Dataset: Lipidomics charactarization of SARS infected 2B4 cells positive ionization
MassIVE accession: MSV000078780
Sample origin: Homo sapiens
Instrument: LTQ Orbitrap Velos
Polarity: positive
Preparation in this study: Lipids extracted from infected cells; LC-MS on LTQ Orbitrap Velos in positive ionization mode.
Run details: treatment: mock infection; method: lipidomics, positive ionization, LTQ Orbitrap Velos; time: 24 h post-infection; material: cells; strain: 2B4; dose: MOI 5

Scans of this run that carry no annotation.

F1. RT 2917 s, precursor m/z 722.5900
strong (>30%): 184.018 185.028 663.466
medium (5-30%): 186.036 359.222 364.242
weak (<5%): 607.513 664.106 704.545 705.585

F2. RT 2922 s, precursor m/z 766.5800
strong (>30%): 184.035 378.271 625.540
medium (5-30%): 389.289 390.259 526.340 611.557 707.538 748.616
weak (<5%): 377.311 379.276 380.258 404.294 406.286 480.376 626.141 723.581 749.615

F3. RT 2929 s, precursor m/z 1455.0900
strong (>30%): 720.683 721.653 734.704 735.699 749.679
medium (5-30%): 706.733 708.654 718.625 719.795 722.701 733.850 736.751 748.713 917.614
weak (<5%): 693.710 733.111 747.715 1455.075

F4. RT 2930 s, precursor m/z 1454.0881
strong (>30%): 720.695 734.725
medium (5-30%): 721.821 722.747 733.750 735.785 736.768 746.677 747.695 748.756 917.744 1395.280
weak (<5%): 692.992 706.487 707.703 724.234 761.925 762.694

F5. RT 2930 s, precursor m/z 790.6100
strong (>30%): 184.034 605.591
medium (5-30%): 185.021 406.299 649.549 747.607
weak (<5%): 185.999 385.345 591.640 635.583 731.661 748.561 772.876

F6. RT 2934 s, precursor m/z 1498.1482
strong (>30%): 732.671 736.633 762.687 763.760 766.635 795.099 796.867
medium (5-30%): 704.549 735.567 737.583 749.712 764.681 780.713 808.451 820.557 915.905 1005.975 1439.138

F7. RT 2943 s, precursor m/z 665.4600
strong (>30%): 496.267 497.269 553.332
medium (5-30%): 439.200 440.205 441.207 495.265 552.330 609.396
weak (<5%): 184.072 229.975 303.115 384.143 385.151 422.689 525.631 641.338 647.629

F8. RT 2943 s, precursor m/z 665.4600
strong (>30%): 609.399
medium (5-30%): 552.364 553.374 608.474
weak (<5%): 607.484 610.199

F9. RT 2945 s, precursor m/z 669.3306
strong (>30%): 295.240 613.462 652.171
medium (5-30%): 277.325 339.966 557.439
weak (<5%): 311.372 312.370 612.564 614.947 650.643 652.845

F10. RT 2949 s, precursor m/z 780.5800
strong (>30%): 388.300 392.310 393.292 394.283 762.611
medium (5-30%): 184.037 387.293 389.306 419.309 639.600 761.623
weak (<5%): 295.282 391.355 418.332 420.322 611.589 638.623 721.547

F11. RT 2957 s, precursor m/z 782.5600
strong (>30%): 184.057 641.598 723.550
medium (5-30%): 393.305 394.308 395.316 599.556 627.585
weak (<5%): 388.299 389.305 390.318 392.296 613.598 640.702 642.280 722.702 763.628 764.638

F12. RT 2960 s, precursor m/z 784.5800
strong (>30%): 184.035
medium (5-30%): 185.016 629.607 643.632 724.561 725.573
weak (<5%): 186.059 599.642 600.568 601.575 642.637 723.607

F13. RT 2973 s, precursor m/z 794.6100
strong (>30%): 184.037 653.640
medium (5-30%): 735.599
weak (<5%): 184.899 508.421 526.372 639.610 652.854 734.727

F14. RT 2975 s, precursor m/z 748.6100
strong (>30%): 184.029 364.258
medium (5-30%): 185.032 186.010 385.261 730.561
weak (<5%): 266.306 390.262 607.578 705.546

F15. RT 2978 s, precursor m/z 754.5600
strong (>30%): 392.305 393.302 394.294 613.577 736.593
medium (5-30%): 361.272 362.268 363.276 390.266 418.312
weak (<5%): 294.355 364.244 365.268 416.265 574.586 592.564 614.190 695.515

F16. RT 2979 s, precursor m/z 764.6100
strong (>30%): 184.073
medium (5-30%): 185.076 186.077
weak (<5%): 124.999

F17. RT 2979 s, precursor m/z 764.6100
strong (>30%): 184.021
medium (5-30%): 185.013 186.026 378.249 623.542
weak (<5%): 387.332 746.537

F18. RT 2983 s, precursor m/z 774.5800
strong (>30%): 184.021 731.548
medium (5-30%): 185.036 390.287 633.561
weak (<5%): 186.038 385.240 414.261 463.249 481.183 651.572 756.555

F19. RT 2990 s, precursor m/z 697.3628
strong (>30%): 323.293 680.300
medium (5-30%): 305.257 339.964
weak (<5%): 209.235 641.575 678.863 681.116

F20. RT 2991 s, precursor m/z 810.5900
strong (>30%): 184.012 751.548
medium (5-30%): 627.571
weak (<5%): 184.990 605.578 625.564 750.764 752.200

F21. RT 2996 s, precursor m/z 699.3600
strong (>30%): 323.308 325.320 682.313
medium (5-30%): 305.335 324.317 340.006 341.019 341.989 680.930
weak (<5%): 223.261 519.531

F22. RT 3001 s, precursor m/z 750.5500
strong (>30%): 364.242 387.276 390.269 392.273 732.557
medium (5-30%): 359.258 361.249 365.186 609.570 707.528
weak (<5%): 184.013 185.007 266.247 292.339 366.195 386.342 510.363 663.458

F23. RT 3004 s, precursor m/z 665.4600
strong (>30%): 552.329 553.332 609.395 665.457
medium (5-30%): 496.266 497.270 608.391
weak (<5%): 551.327

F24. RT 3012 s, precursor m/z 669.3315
strong (>30%): 295.277 340.021 613.492 651.774 652.389
medium (5-30%): 277.284 313.328 339.312 387.356 501.417 529.403 557.488 595.552 612.535 650.950
weak (<5%): 473.451 544.644 545.621

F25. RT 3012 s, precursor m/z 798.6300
strong (>30%): 184.010 657.617
medium (5-30%): 184.989 655.567 656.591 755.528
weak (<5%): 186.013 459.228 460.333 528.359 529.334 599.550 613.587 658.539 664.472 675.616 739.569 780.618

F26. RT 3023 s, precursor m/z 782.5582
strong (>30%): 184.004 640.623 641.589 723.532
medium (5-30%): 599.541 627.549 639.643
weak (<5%): 184.805 391.321 392.262 393.317 496.305 526.418 601.617 602.632 642.280 722.657 724.481

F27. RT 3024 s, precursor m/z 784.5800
strong (>30%): 184.011 725.568
medium (5-30%): 184.980 601.529 643.618 724.566
weak (<5%): 186.001 599.593 600.504 629.579 641.621 642.648 723.543 741.495

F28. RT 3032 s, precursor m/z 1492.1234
strong (>30%): 732.633 746.704 760.713 774.738
medium (5-30%): 605.703 704.676 706.795 720.662 744.539 748.737 758.741 772.846 786.742 788.761 789.865 943.707 972.813 1433.312

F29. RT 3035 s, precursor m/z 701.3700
strong (>30%): 324.322 325.290 645.498 683.641 684.375
medium (5-30%): 184.056 306.337 307.302 323.340 326.403 327.289 337.302 342.064 343.083 344.082 363.168 364.259 365.292

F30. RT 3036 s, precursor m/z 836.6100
strong (>30%): 184.039 651.599
medium (5-30%): 777.684
weak (<5%): 184.989 341.352 524.466 652.553 653.579 695.756 738.690 749.627 761.653 776.476 778.702 818.697

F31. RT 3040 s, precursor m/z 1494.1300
strong (>30%): 706.589 732.646 734.624 760.707 762.673 788.691
medium (5-30%): 720.719 733.730 746.620 747.632 748.714 761.665 774.615 776.662 789.643 802.841 917.722 1435.234

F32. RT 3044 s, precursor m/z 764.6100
strong (>30%): 184.073
medium (5-30%): 185.076 186.077
weak (<5%): 104.107 124.999

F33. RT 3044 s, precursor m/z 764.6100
strong (>30%): 184.015 185.006
medium (5-30%): 186.013 378.266 387.227 623.529
weak (<5%): 404.309 526.391 579.545 705.611 721.511 746.642

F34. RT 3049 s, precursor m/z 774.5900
strong (>30%): 184.019
medium (5-30%): 184.939 390.288 633.607 731.552
weak (<5%): 186.030 385.289 414.345 510.402 589.672 605.655 631.658 632.628 651.560 756.676

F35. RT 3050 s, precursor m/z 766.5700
strong (>30%): 184.021 378.261 406.315 625.558
medium (5-30%): 361.255 389.288 526.352 707.557 748.599
weak (<5%): 184.975 186.011 375.272 379.241 392.282 480.361 611.574 723.595 749.647

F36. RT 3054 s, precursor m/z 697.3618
strong (>30%): 323.331 680.283
medium (5-30%): 305.301 340.000
weak (<5%): 207.210 678.638 680.905

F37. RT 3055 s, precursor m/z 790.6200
strong (>30%): 184.001
medium (5-30%): 184.999 185.989 605.565 649.513
weak (<5%): 385.249 406.269 506.387 525.438 731.588 747.533

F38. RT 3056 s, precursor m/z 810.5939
strong (>30%): 184.004 751.556
medium (5-30%): 625.544 627.573
weak (<5%): 184.928 524.437 526.336 655.585 669.605 750.521 752.520 792.585 793.610

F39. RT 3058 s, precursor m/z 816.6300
strong (>30%): 184.010 631.618
medium (5-30%): 184.992 186.002 675.651 757.557 773.559
weak (<5%): 385.335 432.346 550.351 605.613 629.667 630.680 633.655 685.609 797.646 798.735 799.646

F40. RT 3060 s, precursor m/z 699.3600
strong (>30%): 323.315 325.318 682.355
medium (5-30%): 305.265 307.348 324.329 340.044 342.058 681.405
weak (<5%): 195.086 223.246 341.288 601.775 616.871 643.616 679.063 680.049 683.501

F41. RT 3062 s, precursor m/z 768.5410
strong (>30%): 627.566
medium (5-30%): 184.016 725.542
weak (<5%): 341.305 613.601 628.321 709.557

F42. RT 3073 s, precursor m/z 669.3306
strong (>30%): 295.253 613.450 651.593 652.320
medium (5-30%): 277.285 339.965 529.408 595.467 612.523 650.758
weak (<5%): 181.152 283.279 311.244 312.312 473.369 544.702 545.560 557.392

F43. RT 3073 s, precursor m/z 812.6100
strong (>30%): 184.022 627.574
medium (5-30%): 185.013 752.603 753.651
weak (<5%): 186.022 207.966 341.410 524.478 605.591 628.560 629.599 714.613 725.579 751.657 793.918 794.718 812.603

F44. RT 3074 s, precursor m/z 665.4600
strong (>30%): 496.267 497.270 552.329 553.333 609.394
medium (5-30%): 440.205 441.207 495.263 608.392 665.456
weak (<5%): 184.073 347.175 384.145 385.143 439.203 535.331 551.328 602.379

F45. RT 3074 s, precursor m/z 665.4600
strong (>30%): 609.396
medium (5-30%): 552.360 553.348 608.451 610.029
weak (<5%): 607.509

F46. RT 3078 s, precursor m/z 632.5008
strong (>30%): 447.204 503.255 559.408 615.521
medium (5-30%): 265.261 291.253 293.260 341.286 342.288 347.344 391.042 558.723 577.320 597.296 613.818 614.782
weak (<5%): 504.030 557.689

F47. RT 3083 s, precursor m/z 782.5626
strong (>30%): 184.031 723.543
medium (5-30%): 364.263 365.256 418.351 599.545 627.588 641.620
weak (<5%): 184.855 366.267 390.277 391.285 392.280 417.353 419.342 640.644 722.737 764.631

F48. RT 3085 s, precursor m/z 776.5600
strong (>30%): 184.001 385.248 392.270
medium (5-30%): 390.257 591.561 635.551 733.532 758.569
weak (<5%): 184.968 294.257 385.860 387.258 391.420 414.263 508.274 577.512 732.550

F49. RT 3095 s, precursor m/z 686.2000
strong (>30%): 149.044 221.083 225.042 285.008 341.016 343.015 359.027 360.027 361.024
medium (5-30%): 91.057 167.055 223.079 239.094 286.008 287.006 342.016 355.068 357.066

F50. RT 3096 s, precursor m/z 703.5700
strong (>30%): 184.007 364.239 365.243 647.482 685.589
medium (5-30%): 339.263 340.247
weak (<5%): 366.192 390.239 391.285 392.284 393.286 591.383 605.574

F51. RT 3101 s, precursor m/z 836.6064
strong (>30%): 184.020 651.578
medium (5-30%): 776.639 777.614
weak (<5%): 184.912 652.583 653.654 681.604 695.668 749.667 778.703 818.675

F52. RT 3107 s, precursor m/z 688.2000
strong (>30%): 431.099 432.089 433.085
medium (5-30%): 343.003 343.962 344.975 356.049 357.061 358.061 359.126 429.080 430.108
weak (<5%): 340.978 342.037 355.057 447.090 449.217 671.105

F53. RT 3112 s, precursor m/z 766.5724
strong (>30%): 184.019 406.304 625.567
medium (5-30%): 361.252 378.272 707.523 748.589
weak (<5%): 184.821 308.298 389.304 392.355 480.392 484.378 526.363 611.544 723.567 749.512

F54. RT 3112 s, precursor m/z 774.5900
strong (>30%): 184.035
medium (5-30%): 185.017 385.268 390.262 633.611 731.636
weak (<5%): 186.017 414.375 510.458 589.631 605.652 631.629 632.622 651.609 732.550 756.617

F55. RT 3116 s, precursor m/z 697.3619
strong (>30%): 323.306 680.350
medium (5-30%): 305.302 340.018 641.520 679.407
weak (<5%): 207.238 209.217 223.202

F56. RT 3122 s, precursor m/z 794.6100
strong (>30%): 184.009 653.574
medium (5-30%): 735.565
weak (<5%): 184.976 406.308 407.314 408.305 508.323 526.349 611.629 614.649 632.725 639.609 652.595 654.259 734.658 751.544 776.586

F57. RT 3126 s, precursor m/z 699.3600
strong (>30%): 323.278 324.307 325.296 681.512 682.360
medium (5-30%): 305.318 307.273 340.015 341.103 342.017 519.597 625.507 643.504
weak (<5%): 518.769 537.711 601.652 639.534 642.689

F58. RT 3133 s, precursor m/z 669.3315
strong (>30%): 295.232 652.050
medium (5-30%): 277.322 339.973 612.629 613.468 650.735
weak (<5%): 283.205 311.314 544.593 545.632 557.449 595.461 611.573 652.754

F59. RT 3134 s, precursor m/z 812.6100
strong (>30%): 183.997 627.573
medium (5-30%): 185.035 752.564 753.562
weak (<5%): 186.015 207.970 341.284 524.509 605.595 613.641 628.524 629.527 671.701 714.627 725.545 751.565 794.724

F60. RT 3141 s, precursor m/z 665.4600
strong (>30%): 496.267 497.270 552.329 553.332 609.394
medium (5-30%): 440.205 441.208 495.264 608.392 665.454
weak (<5%): 184.073 327.229 439.200 551.324
